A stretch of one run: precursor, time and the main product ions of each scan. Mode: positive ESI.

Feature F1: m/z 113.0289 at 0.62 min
50.0145 (5.4)
51.0211 (100.0)
55.9359 (49.1)
56.9314 (34.7)
57.9323 (36.3)
59.9313 (12.1)
95.9162 (53.2)

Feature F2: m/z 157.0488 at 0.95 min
50.0067 (7.2)
51.0122 (100.0)
55.9226 (34.9)
59.0013 (9.0)
63.0083 (18.3)
64.0031 (16.1)
65.0255 (26.8)
65.9934 (30.1)
68.0083 (16.3)
72.9217 (14.6)
75.0055 (43.8)
77.0186 (33.0)
78.0135 (7.4)
85.9930 (16.4)
87.0045 (12.0)
89.0179 (34.7)
90.0279 (21.7)
91.0307 (11.6)

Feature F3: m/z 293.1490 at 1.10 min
57.0272 (5.2)
71.0059 (9.7)
73.0536 (5.7)
77.0305 (15.2)
78.0372 (10.6)
79.0457 (4.7)
80.0526 (4.1)
91.0459 (14.2)
92.0480 (7.9)
93.0440 (5.3)
93.0596 (8.6)
94.0642 (7.9)
120.0673 (15.1)
131.0470 (100.0)
132.0541 (49.0)
145.0603 (12.6)
146.0691 (14.9)
147.0763 (45.1)

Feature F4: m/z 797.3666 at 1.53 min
70.0628 (62.9)
86.0961 (59.4)
100.0381 (37.1)
132.0992 (56.7)
138.0559 (37.6)
209.0894 (56.9)
320.1545 (58.9)
326.1442 (86.5)
334.1678 (34.8)
336.1311 (41.5)
380.1561 (44.1)
470.1694 (34.6)
479.1845 (72.2)
523.2164 (100.0)
524.2166 (63.3)
540.2408 (31.8)
595.2300 (37.1)
613.2528 (46.0)

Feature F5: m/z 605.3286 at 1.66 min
55.0431 (5.6)
70.0501 (7.9)
72.0292 (13.8)
72.0668 (20.7)
86.0791 (68.5)
95.0291 (4.3)
100.0191 (7.0)
114.0681 (26.7)
132.0747 (36.2)
143.0942 (4.5)
149.0399 (7.4)
150.0248 (100.0)
151.0285 (9.4)
177.0316 (3.7)
189.0641 (9.1)
205.0549 (16.7)
206.0603 (3.7)
233.0477 (5.4)

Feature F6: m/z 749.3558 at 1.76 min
70.0651 (23.0)
137.0792 (17.6)
138.0480 (17.3)
208.1074 (21.2)
237.1135 (26.5)
263.0960 (20.7)
276.1718 (16.5)
326.1441 (100.0)
327.1479 (33.3)
339.1112 (22.4)
370.1367 (29.0)
372.1614 (15.3)
391.1920 (15.3)
423.1987 (21.0)
467.1852 (24.6)
480.2079 (19.8)
522.2238 (24.0)
594.2975 (16.1)

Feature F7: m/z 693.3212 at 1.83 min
174.0518 (19.4)
251.0744 (15.0)
253.0556 (8.9)
253.0882 (9.8)
257.0899 (13.2)
264.0804 (9.2)
278.0846 (14.0)
279.0738 (30.7)
280.0718 (9.8)
296.0982 (11.7)
297.0798 (51.7)
350.1464 (100.0)
351.1488 (15.4)
396.1501 (79.2)
397.1505 (24.0)
509.2008 (19.9)
510.2029 (9.2)
511.2247 (13.5)

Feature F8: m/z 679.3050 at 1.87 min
70.0638 (54.3)
100.0407 (24.0)
114.0888 (24.3)
132.1038 (40.6)
174.0541 (52.3)
200.0691 (45.6)
202.0469 (17.4)
202.0836 (90.0)
251.0806 (23.3)
265.0890 (17.7)
279.0730 (31.8)
297.0830 (34.1)
299.0646 (17.9)
336.1273 (27.2)
350.1465 (100.0)
351.1461 (27.5)
396.1509 (44.6)
397.1472 (23.1)

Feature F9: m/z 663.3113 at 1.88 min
138.0519 (16.1)
237.0597 (13.2)
237.1179 (7.3)
239.0370 (7.2)
239.0767 (14.8)
263.0978 (7.7)
265.0565 (30.6)
266.0572 (9.0)
283.0677 (51.1)
284.0724 (16.0)
336.1292 (100.0)
337.1306 (23.1)
382.1348 (49.7)
383.1327 (9.2)
451.1806 (8.4)
451.2041 (7.7)
479.1895 (29.0)
480.1862 (10.8)

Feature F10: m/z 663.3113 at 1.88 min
72.0505 (6.3)
139.0513 (9.3)
160.0391 (12.2)
166.0819 (17.7)
237.0612 (15.8)
239.0786 (10.1)
243.0706 (8.3)
263.0949 (9.5)
264.0726 (8.9)
265.0564 (15.2)
283.0664 (61.2)
284.0711 (11.4)
336.1313 (100.0)
337.1318 (25.8)
382.1359 (64.4)
383.1400 (10.6)
451.1923 (5.5)
479.1872 (24.4)

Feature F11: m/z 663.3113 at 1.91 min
159.9739 (9.4)
173.9773 (8.7)
202.0159 (10.0)
236.9612 (22.1)
238.9794 (12.8)
242.9789 (10.7)
250.9707 (21.6)
264.9472 (14.7)
278.9538 (8.9)
282.9531 (74.5)
309.0090 (9.2)
335.9959 (100.0)
336.9951 (13.9)
350.0113 (10.5)
381.9805 (27.2)
382.9861 (17.2)
451.0125 (19.9)
478.9928 (24.6)

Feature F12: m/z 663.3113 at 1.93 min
70.0560 (12.8)
215.0264 (10.1)
237.0361 (9.9)
237.0927 (13.1)
239.0479 (12.6)
249.0881 (14.9)
253.0290 (17.3)
265.0231 (11.9)
283.0349 (52.9)
284.0362 (17.9)
336.0908 (100.0)
337.0932 (58.1)
350.1028 (9.6)
382.0950 (42.0)
383.0936 (13.8)
451.1439 (22.7)
479.1324 (30.5)
480.1371 (14.3)

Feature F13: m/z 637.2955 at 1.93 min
70.0577 (21.7)
72.0706 (14.7)
86.0856 (16.3)
114.0782 (17.2)
132.0857 (18.7)
160.0196 (20.9)
174.0325 (36.7)
203.1127 (17.2)
211.0781 (16.5)
239.0564 (21.5)
265.0249 (33.3)
283.0372 (100.0)
336.0915 (67.7)
337.0941 (17.4)
382.0965 (45.8)
383.0984 (14.4)
407.1117 (23.5)
453.1124 (18.7)

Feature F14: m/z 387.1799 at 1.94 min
51.0161 (4.4)
65.0299 (2.4)
69.0250 (2.1)
77.0304 (44.2)
78.0335 (2.9)
79.0452 (52.9)
85.0157 (2.1)
91.0437 (13.6)
93.0571 (2.6)
103.0427 (13.2)
105.0577 (100.0)
106.0585 (9.4)

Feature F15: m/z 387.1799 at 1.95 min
51.0166 (8.6)
63.0148 (2.5)
65.0315 (2.2)
69.0243 (4.2)
77.0296 (51.2)
78.0329 (4.5)
79.0450 (54.9)
91.0441 (8.6)
103.0419 (16.9)
105.0578 (100.0)
106.0613 (2.7)

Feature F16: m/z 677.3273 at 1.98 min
70.0770 (11.5)
112.0580 (8.2)
174.0853 (14.0)
209.1260 (7.2)
214.0848 (7.9)
237.1608 (20.3)
251.1222 (26.0)
257.1374 (12.0)
263.1479 (7.5)
279.1220 (25.9)
297.1357 (61.4)
298.1353 (9.8)
350.2099 (100.0)
351.2102 (23.5)
396.2243 (67.5)
397.2246 (16.9)
493.2897 (35.5)
494.3003 (7.5)

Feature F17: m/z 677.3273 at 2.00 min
166.1122 (7.3)
174.0856 (12.1)
251.1194 (27.1)
253.1371 (9.3)
257.1307 (7.6)
263.1812 (11.0)
278.1343 (6.0)
279.1209 (30.9)
280.1223 (7.4)
297.1345 (41.4)
298.1366 (8.5)
334.2222 (6.9)
350.2076 (100.0)
351.2090 (16.8)
396.2176 (52.4)
397.2250 (10.4)
493.2853 (33.7)
494.2915 (6.7)

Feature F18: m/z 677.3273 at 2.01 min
140.0944 (9.2)
174.0878 (13.9)
237.1596 (10.3)
251.1212 (28.1)
257.1309 (9.6)
263.1414 (12.8)
263.1800 (8.8)
264.1306 (8.8)
278.1372 (9.0)
279.1184 (29.1)
297.1358 (61.8)
298.1363 (13.4)
350.2073 (100.0)
351.2093 (25.6)
396.2208 (43.8)
397.2214 (17.5)
493.2926 (35.0)
494.2916 (12.0)

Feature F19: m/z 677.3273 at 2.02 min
132.1121 (9.8)
138.0719 (11.0)
166.1117 (11.1)
174.0819 (36.9)
237.1566 (19.3)
251.1186 (44.8)
253.1344 (13.5)
257.1316 (19.2)
278.1368 (10.3)
279.1191 (30.8)
297.1308 (54.7)
321.2372 (9.4)
350.2058 (100.0)
351.2094 (11.8)
396.2167 (82.0)
397.2158 (15.6)
493.2913 (29.0)
494.2960 (12.1)

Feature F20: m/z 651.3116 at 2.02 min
70.0779 (12.4)
86.1120 (15.1)
124.1346 (10.5)
132.1239 (11.2)
174.0850 (57.9)
251.1239 (40.2)
253.1339 (13.7)
257.1378 (21.0)
278.1354 (17.8)
279.1191 (43.7)
280.1242 (14.7)
297.1368 (100.0)
298.1406 (13.7)
350.2072 (77.1)
396.2224 (78.8)
397.2208 (31.8)
421.2482 (10.3)
467.2693 (11.5)

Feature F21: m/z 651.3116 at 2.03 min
86.1124 (26.5)
132.1254 (9.9)
174.0858 (50.8)
214.0891 (15.2)
251.1234 (25.6)
252.1256 (9.7)
253.1363 (20.7)
257.1371 (26.3)
264.1350 (12.3)
279.1278 (37.2)
280.1287 (10.0)
296.1557 (11.2)
297.1397 (100.0)
298.1408 (19.3)
350.2122 (73.2)
351.2150 (26.5)
396.2280 (85.7)
397.2306 (22.1)

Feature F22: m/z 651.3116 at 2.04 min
70.0767 (9.4)
86.1118 (14.2)
174.0839 (22.3)
229.1348 (10.2)
251.1190 (13.6)
253.1359 (9.8)
254.1361 (8.8)
257.1346 (8.2)
279.1222 (27.0)
297.1337 (100.0)
298.1345 (13.6)
350.2070 (36.6)
351.2021 (9.9)
395.2303 (8.1)
396.2210 (31.4)
397.2192 (12.7)
421.2553 (7.5)
467.2668 (11.6)

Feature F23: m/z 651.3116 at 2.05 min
70.0624 (8.6)
86.0953 (20.3)
124.1071 (9.4)
132.0997 (16.7)
174.0535 (35.3)
211.1023 (7.8)
251.0753 (29.0)
253.0924 (12.5)
257.0919 (24.9)
269.0893 (8.8)
279.0729 (32.8)
297.0825 (100.0)
298.0873 (14.9)
350.1453 (42.3)
351.1503 (11.1)
396.1498 (52.1)
397.1543 (20.1)
467.1790 (12.9)

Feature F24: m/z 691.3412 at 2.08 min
87.0425 (18.9)
98.0931 (13.7)
188.0695 (20.7)
263.0958 (20.4)
265.0938 (53.9)
266.0979 (13.9)
271.1063 (17.7)
277.1118 (12.0)
293.0863 (43.8)
311.0995 (67.7)
350.1446 (14.9)
364.1590 (95.4)
365.1594 (32.1)
366.1832 (12.2)
410.1636 (100.0)
411.1700 (26.5)
507.2195 (72.3)
508.2160 (15.6)

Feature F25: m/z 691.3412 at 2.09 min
112.0228 (17.4)
138.0358 (21.5)
166.0655 (11.3)
188.0500 (14.6)
214.0594 (13.2)
263.1028 (13.7)
265.0639 (22.3)
293.0616 (18.8)
294.0629 (13.0)
308.1243 (13.1)
311.0656 (49.4)
364.1227 (100.0)
365.1252 (15.5)
366.1280 (13.6)
410.1236 (51.1)
411.1304 (17.5)
507.1663 (35.9)
508.1704 (16.4)

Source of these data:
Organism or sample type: Antarctic bacteria
MS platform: Agilent QTOF
Medium: YES
Title: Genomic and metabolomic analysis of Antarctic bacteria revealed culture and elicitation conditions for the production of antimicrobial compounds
